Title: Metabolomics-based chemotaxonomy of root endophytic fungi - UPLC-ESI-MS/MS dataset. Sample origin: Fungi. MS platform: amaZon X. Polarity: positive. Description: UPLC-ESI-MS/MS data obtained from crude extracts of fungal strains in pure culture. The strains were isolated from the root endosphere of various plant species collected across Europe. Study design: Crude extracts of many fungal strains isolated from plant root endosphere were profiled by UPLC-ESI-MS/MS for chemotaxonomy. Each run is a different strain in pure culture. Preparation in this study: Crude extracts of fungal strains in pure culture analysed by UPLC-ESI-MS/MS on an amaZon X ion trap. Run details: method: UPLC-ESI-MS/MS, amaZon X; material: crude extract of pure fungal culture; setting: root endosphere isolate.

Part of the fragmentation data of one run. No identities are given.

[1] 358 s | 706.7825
mz 560.336 intensity 100
mz 398.324 intensity 48
mz 561.351 intensity 44
mz 562.377 intensity 9
mz 399.326 intensity 9
mz 380.322 intensity 7

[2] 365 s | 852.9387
mz 706.400 intensity 100
mz 707.393 intensity 45
mz 398.312 intensity 19
mz 708.434 intensity 11
mz 850.457 intensity 6
mz 399.362 intensity 5
mz 705.487 intensity 4

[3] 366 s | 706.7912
mz 560.383 intensity 100
mz 398.327 intensity 47
mz 561.361 intensity 44
mz 687.119 intensity 11
mz 399.273 intensity 8
mz 643.979 intensity 8
mz 688.245 intensity 8
mz 670.055 intensity 7
mz 643.122 intensity 7
mz 380.301 intensity 7
mz 669.099 intensity 6
mz 673.979 intensity 6
mz 689.238 intensity 5
mz 688.459 intensity 5

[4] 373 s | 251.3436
mz 209.111 intensity 100
mz 167.033 intensity 73
mz 168.012 intensity 62
mz 139.023 intensity 61
mz 233.094 intensity 44
mz 205.028 intensity 29
mz 161.046 intensity 21
mz 177.090 intensity 20
mz 193.092 intensity 17
mz 208.096 intensity 16
mz 191.089 intensity 14
mz 169.018 intensity 13
mz 139.151 intensity 13
mz 145.123 intensity 11

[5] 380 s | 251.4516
mz 233.075 intensity 100
mz 139.047 intensity 54
mz 209.061 intensity 36
mz 205.062 intensity 35
mz 168.055 intensity 33
mz 167.107 intensity 29
mz 175.115 intensity 15
mz 111.109 intensity 13
mz 161.037 intensity 13
mz 191.035 intensity 13
mz 173.129 intensity 11
mz 177.051 intensity 11
mz 189.127 intensity 11
mz 193.067 intensity 9

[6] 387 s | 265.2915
mz 247.083 intensity 100
mz 203.057 intensity 90
mz 139.018 intensity 31
mz 219.089 intensity 12
mz 204.068 intensity 10
mz 248.078 intensity 10
mz 177.080 intensity 5
mz 191.125 intensity 5
mz 221.044 intensity 4
mz 215.016 intensity 4
mz 245.180 intensity 4

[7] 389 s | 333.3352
mz 305.028 intensity 100
mz 288.970 intensity 99
mz 306.019 intensity 30
mz 315.034 intensity 27
mz 303.989 intensity 17
mz 291.032 intensity 13
mz 289.986 intensity 10
mz 316.041 intensity 8
mz 287.071 intensity 5
mz 272.949 intensity 4
mz 306.933 intensity 3
mz 263.000 intensity 3

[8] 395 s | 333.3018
mz 288.966 intensity 100
mz 305.019 intensity 90
mz 315.121 intensity 34
mz 314.316 intensity 25
mz 194.943 intensity 24
mz 301.083 intensity 17
mz 232.178 intensity 15
mz 291.096 intensity 15
mz 223.990 intensity 15
mz 315.996 intensity 14
mz 313.201 intensity 14
mz 286.045 intensity 13
mz 306.140 intensity 12
mz 215.022 intensity 11

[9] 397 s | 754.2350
mz 736.027 intensity 100
mz 735.065 intensity 78
mz 718.080 intensity 74
mz 734.186 intensity 68
mz 733.993 intensity 49
mz 709.010 intensity 43
mz 728.335 intensity 34
mz 737.215 intensity 34
mz 737.014 intensity 32
mz 695.035 intensity 30
mz 734.622 intensity 28
mz 664.955 intensity 28
mz 455.170 intensity 27
mz 690.207 intensity 26

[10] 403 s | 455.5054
mz 437.220 intensity 100
mz 419.250 intensity 37
mz 439.208 intensity 27
mz 438.201 intensity 27
mz 421.233 intensity 17
mz 436.232 intensity 13
mz 409.240 intensity 10
mz 391.220 intensity 9
mz 283.178 intensity 9
mz 231.130 intensity 8
mz 393.110 intensity 8
mz 253.069 intensity 8
mz 401.203 intensity 8
mz 341.139 intensity 8

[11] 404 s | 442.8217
mz 425.285 intensity 100
mz 423.232 intensity 52
mz 407.242 intensity 34
mz 424.249 intensity 21
mz 405.237 intensity 18
mz 389.253 intensity 13
mz 426.272 intensity 11
mz 365.244 intensity 10
mz 408.274 intensity 9
mz 406.297 intensity 7
mz 283.150 intensity 6
mz 285.180 intensity 6
mz 281.130 intensity 6
mz 395.314 intensity 5

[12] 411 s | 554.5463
mz 320.997 intensity 100
mz 509.288 intensity 21
mz 524.195 intensity 18
mz 321.988 intensity 17
mz 525.108 intensity 16
mz 233.115 intensity 13
mz 510.323 intensity 8
mz 259.056 intensity 7
mz 234.172 intensity 5
mz 278.047 intensity 5
mz 302.968 intensity 4
mz 173.044 intensity 4
mz 305.172 intensity 4
mz 213.039 intensity 4

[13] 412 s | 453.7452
mz 233.090 intensity 100
mz 437.202 intensity 45
mz 435.228 intensity 31
mz 419.216 intensity 30
mz 436.215 intensity 13
mz 234.091 intensity 10
mz 417.201 intensity 8
mz 297.122 intensity 8
mz 191.108 intensity 7
mz 205.036 intensity 7
mz 434.188 intensity 7
mz 407.230 intensity 5
mz 377.141 intensity 5
mz 425.256 intensity 5

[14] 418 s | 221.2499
mz 165.087 intensity 100
mz 183.085 intensity 98
mz 203.054 intensity 72
mz 175.098 intensity 63
mz 147.093 intensity 25
mz 137.121 intensity 9
mz 123.073 intensity 8
mz 161.061 intensity 7
mz 177.161 intensity 5
mz 185.088 intensity 4
mz 176.119 intensity 3

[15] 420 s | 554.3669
mz 507.292 intensity 100
mz 508.277 intensity 40
mz 509.351 intensity 32
mz 223.050 intensity 31
mz 535.134 intensity 29
mz 537.099 intensity 25
mz 536.139 intensity 19
mz 491.103 intensity 16
mz 510.302 intensity 14
mz 335.162 intensity 11
mz 511.101 intensity 11
mz 285.018 intensity 11
mz 505.163 intensity 9
mz 520.156 intensity 9

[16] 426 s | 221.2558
mz 183.048 intensity 100
mz 175.078 intensity 91
mz 165.065 intensity 81
mz 203.030 intensity 54
mz 147.100 intensity 27
mz 123.025 intensity 21
mz 184.210 intensity 11
mz 200.898 intensity 9
mz 137.029 intensity 7
mz 177.059 intensity 6
mz 124.866 intensity 4
mz 161.003 intensity 4
mz 193.053 intensity 3

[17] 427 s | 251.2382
mz 141.042 intensity 100
mz 177.074 intensity 59
mz 175.082 intensity 36
mz 219.045 intensity 17
mz 189.081 intensity 12
mz 157.120 intensity 12
mz 147.125 intensity 9
mz 209.062 intensity 8
mz 191.115 intensity 8
mz 111.101 intensity 8
mz 178.029 intensity 4
mz 133.154 intensity 4
mz 200.997 intensity 3
mz 207.058 intensity 3

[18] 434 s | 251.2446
mz 141.041 intensity 100
mz 177.062 intensity 71
mz 209.146 intensity 30
mz 233.115 intensity 30
mz 189.098 intensity 30
mz 219.054 intensity 23
mz 201.006 intensity 20
mz 207.022 intensity 20
mz 175.058 intensity 16
mz 147.043 intensity 14
mz 131.072 intensity 12
mz 110.933 intensity 12
mz 157.004 intensity 10
mz 139.061 intensity 10

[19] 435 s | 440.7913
mz 423.239 intensity 100
mz 421.233 intensity 83
mz 221.117 intensity 63
mz 405.232 intensity 57
mz 422.234 intensity 32
mz 393.221 intensity 30
mz 424.184 intensity 24
mz 229.164 intensity 22
mz 403.158 intensity 21
mz 283.109 intensity 20
mz 411.219 intensity 17
mz 281.100 intensity 15
mz 285.142 intensity 13
mz 387.312 intensity 13

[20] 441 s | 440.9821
mz 423.263 intensity 100
mz 421.211 intensity 62
mz 405.251 intensity 50
mz 424.251 intensity 20
mz 422.235 intensity 15
mz 281.197 intensity 15
mz 406.246 intensity 13
mz 387.299 intensity 12
mz 393.223 intensity 11
mz 403.240 intensity 11
mz 283.190 intensity 11
mz 299.216 intensity 8
mz 335.173 intensity 8
mz 381.229 intensity 8

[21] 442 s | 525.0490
mz 273.061 intensity 100
mz 274.058 intensity 17
mz 463.221 intensity 13
mz 479.217 intensity 10
mz 197.064 intensity 7
mz 507.181 intensity 4
mz 464.199 intensity 3

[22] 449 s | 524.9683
mz 479.222 intensity 100
mz 505.220 intensity 68
mz 507.118 intensity 65
mz 463.201 intensity 52
mz 273.112 intensity 49
mz 483.203 intensity 44
mz 489.174 intensity 42
mz 506.207 intensity 40
mz 508.167 intensity 34
mz 490.187 intensity 33
mz 464.183 intensity 30
mz 481.180 intensity 29
mz 488.143 intensity 25
mz 509.144 intensity 24

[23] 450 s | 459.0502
mz 439.222 intensity 100
mz 441.216 intensity 40
mz 421.213 intensity 34
mz 365.221 intensity 32
mz 423.264 intensity 28
mz 440.199 intensity 28
mz 383.205 intensity 22
mz 442.224 intensity 12
mz 403.248 intensity 12
mz 422.286 intensity 10
mz 197.048 intensity 10
mz 405.275 intensity 9
mz 337.196 intensity 8
mz 366.247 intensity 7

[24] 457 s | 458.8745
mz 439.228 intensity 100
mz 421.260 intensity 57
mz 441.237 intensity 56
mz 423.237 intensity 39
mz 440.249 intensity 33
mz 422.248 intensity 18
mz 409.208 intensity 15
mz 405.273 intensity 14
mz 403.235 intensity 11
mz 411.229 intensity 11
mz 442.260 intensity 8
mz 301.164 intensity 7
mz 285.168 intensity 6
mz 424.195 intensity 6

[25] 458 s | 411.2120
mz 393.216 intensity 100
mz 391.197 intensity 73
mz 225.073 intensity 65
mz 392.185 intensity 57
mz 180.989 intensity 52
mz 233.036 intensity 46
mz 281.122 intensity 41
mz 235.145 intensity 33
mz 161.030 intensity 31
mz 195.072 intensity 30
mz 253.052 intensity 29
mz 251.093 intensity 29
mz 139.081 intensity 27
mz 365.155 intensity 25

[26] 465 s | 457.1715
mz 439.230 intensity 100
mz 437.243 intensity 88
mz 421.221 intensity 53
mz 438.236 intensity 33
mz 440.233 intensity 25
mz 419.203 intensity 24
mz 403.246 intensity 17
mz 422.288 intensity 15
mz 420.229 intensity 10
mz 173.060 intensity 10
mz 409.219 intensity 8
mz 391.270 intensity 7
mz 401.234 intensity 7
mz 367.171 intensity 6

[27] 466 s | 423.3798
mz 405.245 intensity 100
mz 353.145 intensity 20
mz 404.214 intensity 19
mz 281.096 intensity 17
mz 387.246 intensity 17
mz 406.280 intensity 16
mz 335.197 intensity 14
mz 365.212 intensity 11
mz 376.230 intensity 10
mz 283.166 intensity 10
mz 377.236 intensity 10
mz 395.188 intensity 9
mz 245.123 intensity 9
mz 393.188 intensity 9

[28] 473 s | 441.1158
mz 405.212 intensity 100
mz 423.253 intensity 83
mz 387.236 intensity 64
mz 421.204 intensity 63
mz 263.139 intensity 35
mz 361.224 intensity 21
mz 406.262 intensity 19
mz 388.288 intensity 19
mz 422.256 intensity 18
mz 424.291 intensity 17
mz 317.146 intensity 16
mz 173.084 intensity 14
mz 403.322 intensity 13
mz 283.111 intensity 11

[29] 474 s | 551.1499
mz 223.061 intensity 100
mz 267.086 intensity 47
mz 224.056 intensity 42
mz 533.241 intensity 28
mz 285.099 intensity 27
mz 181.054 intensity 23
mz 251.130 intensity 13
mz 207.039 intensity 9
mz 197.082 intensity 8
mz 208.122 intensity 6
mz 250.055 intensity 6
mz 534.272 intensity 6
mz 225.101 intensity 6
mz 195.084 intensity 5

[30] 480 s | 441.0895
mz 423.234 intensity 100
mz 421.242 intensity 91
mz 405.256 intensity 69
mz 243.101 intensity 38
mz 265.123 intensity 30
mz 422.253 intensity 30
mz 387.278 intensity 26
mz 403.262 intensity 24
mz 406.213 intensity 23
mz 283.180 intensity 23
mz 424.239 intensity 22
mz 317.150 intensity 19
mz 393.249 intensity 19
mz 335.160 intensity 18

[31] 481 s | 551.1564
mz 223.057 intensity 100
mz 267.102 intensity 55
mz 224.065 intensity 49
mz 533.227 intensity 43
mz 285.100 intensity 34
mz 251.072 intensity 31
mz 181.080 intensity 23
mz 207.099 intensity 17
mz 197.033 intensity 15
mz 534.223 intensity 12
mz 268.127 intensity 12
mz 532.193 intensity 10
mz 195.108 intensity 10
mz 250.055 intensity 9

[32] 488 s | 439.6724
mz 421.237 intensity 100
mz 423.239 intensity 34
mz 422.264 intensity 26
mz 403.240 intensity 26
mz 420.265 intensity 23
mz 405.280 intensity 22
mz 299.109 intensity 13
mz 283.149 intensity 11
mz 404.237 intensity 10
mz 409.172 intensity 9
mz 213.149 intensity 8
mz 393.227 intensity 8
mz 381.183 intensity 7
mz 369.152 intensity 7

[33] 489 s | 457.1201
mz 437.225 intensity 100
mz 439.253 intensity 51
mz 419.237 intensity 46
mz 438.210 intensity 39
mz 411.192 intensity 39
mz 421.221 intensity 30
mz 401.239 intensity 24
mz 440.243 intensity 15
mz 263.084 intensity 14
mz 420.194 intensity 13
mz 403.263 intensity 11
mz 409.213 intensity 11
mz 422.249 intensity 10
mz 337.173 intensity 8

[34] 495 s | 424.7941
mz 407.257 intensity 100
mz 389.242 intensity 44
mz 337.199 intensity 34
mz 355.177 intensity 25
mz 408.249 intensity 20
mz 405.217 intensity 18
mz 309.175 intensity 15
mz 319.149 intensity 11
mz 390.256 intensity 11
mz 338.126 intensity 7
mz 285.150 intensity 7
mz 295.059 intensity 7
mz 406.263 intensity 6
mz 283.149 intensity 6

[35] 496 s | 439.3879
mz 421.211 intensity 100
mz 420.209 intensity 45
mz 403.252 intensity 25
mz 422.262 intensity 23
mz 423.231 intensity 16
mz 351.108 intensity 11
mz 393.297 intensity 10
mz 369.155 intensity 10
mz 325.179 intensity 8
mz 404.170 intensity 8
mz 285.139 intensity 8
mz 395.226 intensity 8
mz 419.247 intensity 8
mz 307.147 intensity 8

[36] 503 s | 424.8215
mz 405.260 intensity 100
mz 407.240 intensity 86
mz 406.251 intensity 42
mz 389.249 intensity 28
mz 387.248 intensity 15
mz 267.131 intensity 14
mz 283.143 intensity 14
mz 265.112 intensity 13
mz 395.232 intensity 13
mz 165.117 intensity 13
mz 337.200 intensity 12
mz 281.114 intensity 10
mz 325.221 intensity 9
mz 353.219 intensity 9

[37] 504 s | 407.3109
mz 389.229 intensity 100
mz 388.298 intensity 55
mz 387.234 intensity 49
mz 335.137 intensity 38
mz 319.132 intensity 31
mz 347.211 intensity 29
mz 349.227 intensity 22
mz 267.132 intensity 21
mz 265.066 intensity 21
mz 323.114 intensity 19
mz 263.123 intensity 18
mz 225.118 intensity 17
mz 318.149 intensity 16
mz 234.898 intensity 15

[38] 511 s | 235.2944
mz 159.122 intensity 100
mz 203.070 intensity 85
mz 189.109 intensity 83
mz 175.087 intensity 76
mz 191.121 intensity 74
mz 185.145 intensity 68
mz 157.066 intensity 61
mz 147.084 intensity 46
mz 176.093 intensity 42
mz 207.120 intensity 35
mz 131.099 intensity 32
mz 193.108 intensity 29
mz 139.032 intensity 25
mz 151.084 intensity 19

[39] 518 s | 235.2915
mz 159.091 intensity 100
mz 175.096 intensity 96
mz 189.072 intensity 83
mz 191.148 intensity 81
mz 203.057 intensity 73
mz 185.083 intensity 57
mz 176.118 intensity 51
mz 157.091 intensity 48
mz 147.098 intensity 43
mz 131.104 intensity 39
mz 207.117 intensity 31
mz 151.077 intensity 29
mz 193.096 intensity 28
mz 179.073 intensity 19

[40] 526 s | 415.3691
mz 119.093 intensity 100
mz 295.033 intensity 27
mz 133.044 intensity 22
mz 277.108 intensity 19
mz 397.084 intensity 17
mz 279.036 intensity 9
mz 120.094 intensity 9
mz 117.021 intensity 8
mz 405.054 intensity 7
mz 187.089 intensity 7
mz 127.014 intensity 7
mz 259.088 intensity 6
mz 151.108 intensity 5
mz 396.151 intensity 4

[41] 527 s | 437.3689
mz 417.192 intensity 100
mz 418.207 intensity 86
mz 279.118 intensity 46
mz 261.104 intensity 33
mz 281.132 intensity 30
mz 419.187 intensity 28
mz 283.124 intensity 26
mz 280.077 intensity 26
mz 421.198 intensity 25
mz 402.259 intensity 25
mz 263.127 intensity 25
mz 403.221 intensity 24
mz 187.083 intensity 19
mz 303.092 intensity 18

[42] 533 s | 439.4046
mz 421.225 intensity 100
mz 422.224 intensity 27
mz 403.239 intensity 24
mz 285.174 intensity 23
mz 393.265 intensity 18
mz 283.140 intensity 15
mz 381.259 intensity 12
mz 227.133 intensity 10
mz 267.148 intensity 10
mz 191.106 intensity 8
mz 311.155 intensity 8
mz 281.143 intensity 8
mz 365.191 intensity 7
mz 404.212 intensity 6

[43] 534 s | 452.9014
mz 433.234 intensity 100
mz 435.206 intensity 80
mz 423.240 intensity 50
mz 277.114 intensity 35
mz 417.211 intensity 35
mz 434.232 intensity 29
mz 405.183 intensity 25
mz 415.234 intensity 22
mz 424.229 intensity 20
mz 279.069 intensity 18
mz 436.178 intensity 17
mz 406.232 intensity 15
mz 295.109 intensity 14
mz 203.026 intensity 14

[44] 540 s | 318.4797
mz 300.248 intensity 100
mz 282.256 intensity 70
mz 301.250 intensity 22
mz 283.288 intensity 15
mz 265.251 intensity 11
mz 270.239 intensity 7

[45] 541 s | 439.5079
mz 421.220 intensity 100
mz 423.296 intensity 56
mz 422.245 intensity 31
mz 403.184 intensity 23
mz 285.160 intensity 16
mz 283.146 intensity 10
mz 420.229 intensity 10
mz 404.207 intensity 9
mz 265.134 intensity 9
mz 405.248 intensity 9
mz 161.064 intensity 8
mz 335.168 intensity 8
mz 267.147 intensity 7
mz 375.181 intensity 7

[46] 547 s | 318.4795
mz 300.261 intensity 100
mz 282.275 intensity 66
mz 301.284 intensity 14
mz 265.192 intensity 9
mz 270.218 intensity 7
mz 283.346 intensity 7

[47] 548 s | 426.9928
mz 409.288 intensity 100
mz 391.250 intensity 23
mz 410.290 intensity 21
mz 269.177 intensity 12
mz 263.101 intensity 8
mz 392.273 intensity 8
mz 245.152 intensity 7
mz 321.177 intensity 5
mz 287.149 intensity 5
mz 217.147 intensity 5
mz 339.217 intensity 5
mz 175.123 intensity 4
mz 285.126 intensity 4
mz 215.120 intensity 4

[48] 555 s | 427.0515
mz 409.240 intensity 100
mz 407.256 intensity 92
mz 389.259 intensity 49
mz 408.299 intensity 28
mz 410.282 intensity 25
mz 391.271 intensity 22
mz 390.246 intensity 21
mz 269.170 intensity 18
mz 263.108 intensity 16
mz 313.193 intensity 14
mz 245.116 intensity 11
mz 171.081 intensity 11
mz 327.147 intensity 10
mz 249.106 intensity 10

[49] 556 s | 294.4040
mz 276.237 intensity 100
mz 264.155 intensity 46
mz 259.185 intensity 36
mz 265.217 intensity 23
mz 105.126 intensity 17
mz 275.084 intensity 15
mz 277.278 intensity 12
mz 121.130 intensity 12
mz 161.103 intensity 11
mz 221.053 intensity 9
mz 233.138 intensity 9
mz 109.123 intensity 8
mz 217.115 intensity 7
mz 176.144 intensity 7

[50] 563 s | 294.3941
mz 276.213 intensity 100
mz 277.230 intensity 77
mz 275.172 intensity 72
mz 233.222 intensity 44
mz 223.146 intensity 35
mz 231.147 intensity 35
mz 264.176 intensity 31
mz 265.296 intensity 25
mz 205.178 intensity 24
mz 167.147 intensity 21
mz 159.041 intensity 19
mz 154.084 intensity 19
mz 118.990 intensity 19
mz 203.146 intensity 17

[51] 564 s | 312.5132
mz 294.250 intensity 100
mz 293.226 intensity 28
mz 276.255 intensity 13
mz 259.156 intensity 7
mz 205.169 intensity 6
mz 295.293 intensity 5
mz 243.147 intensity 4
mz 265.181 intensity 4
mz 293.920 intensity 4
mz 298.367 intensity 4
mz 233.179 intensity 4
mz 137.023 intensity 3
mz 239.147 intensity 3
mz 223.100 intensity 3

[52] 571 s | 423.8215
mz 407.265 intensity 100
mz 405.310 intensity 76
mz 406.263 intensity 59
mz 229.131 intensity 50
mz 265.148 intensity 40
mz 394.347 intensity 36
mz 335.143 intensity 35
mz 337.161 intensity 31
mz 283.096 intensity 27
mz 387.202 intensity 26
mz 213.093 intensity 23
mz 281.156 intensity 22
mz 267.169 intensity 21
mz 395.302 intensity 21

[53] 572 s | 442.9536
mz 425.249 intensity 100
mz 285.136 intensity 82
mz 407.239 intensity 69
mz 261.138 intensity 40
mz 423.248 intensity 33
mz 337.184 intensity 18
mz 426.262 intensity 16
mz 424.272 intensity 13
mz 405.219 intensity 13
mz 215.150 intensity 11
mz 191.105 intensity 11
mz 408.219 intensity 10
mz 355.155 intensity 9
mz 389.236 intensity 8

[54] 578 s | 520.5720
mz 184.034 intensity 100
mz 502.289 intensity 82
mz 503.312 intensity 20
mz 185.014 intensity 9
mz 287.049 intensity 5
mz 501.167 intensity 4

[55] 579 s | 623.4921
mz 423.144 intensity 100
mz 551.185 intensity 70
mz 569.204 intensity 67
mz 477.265 intensity 57
mz 495.188 intensity 45
mz 369.109 intensity 35
mz 552.170 intensity 30
mz 351.066 intensity 26
mz 441.215 intensity 24
mz 478.183 intensity 19
mz 424.174 intensity 13
mz 496.202 intensity 7
mz 605.637 intensity 6
mz 606.218 intensity 6

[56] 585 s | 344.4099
mz 300.275 intensity 100
mz 282.290 intensity 49
mz 326.254 intensity 46
mz 301.290 intensity 21
mz 327.271 intensity 18
mz 308.274 intensity 15
mz 283.218 intensity 10
mz 270.294 intensity 5
mz 309.339 intensity 4
mz 301.020 intensity 4
mz 265.231 intensity 4

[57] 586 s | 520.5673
mz 502.299 intensity 100
mz 184.052 intensity 41
mz 503.260 intensity 25
mz 504.313 intensity 4
mz 501.321 intensity 3

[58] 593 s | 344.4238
mz 300.229 intensity 100
mz 326.309 intensity 51
mz 282.262 intensity 41
mz 308.330 intensity 16
mz 301.264 intensity 10
mz 240.256 intensity 10
mz 186.202 intensity 10
mz 342.419 intensity 9
mz 327.246 intensity 8
mz 325.212 intensity 5
mz 270.288 intensity 5
mz 233.209 intensity 4
mz 325.940 intensity 4
mz 283.084 intensity 4

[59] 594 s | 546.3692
mz 526.277 intensity 100
mz 528.254 intensity 95
mz 529.202 intensity 82
mz 527.252 intensity 70
mz 375.317 intensity 50
mz 411.333 intensity 34
mz 530.236 intensity 34
mz 376.235 intensity 26
mz 508.265 intensity 25
mz 511.184 intensity 22
mz 393.316 intensity 20
mz 510.270 intensity 19
mz 412.322 intensity 18
mz 515.287 intensity 16

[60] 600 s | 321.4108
mz 179.148 intensity 100
mz 265.158 intensity 80
mz 303.192 intensity 69
mz 261.241 intensity 18
mz 123.079 intensity 17
mz 253.176 intensity 10
mz 266.156 intensity 10
mz 167.110 intensity 10
mz 235.173 intensity 9
mz 304.250 intensity 9
mz 187.120 intensity 9
mz 205.111 intensity 8
mz 180.151 intensity 8
mz 285.227 intensity 8
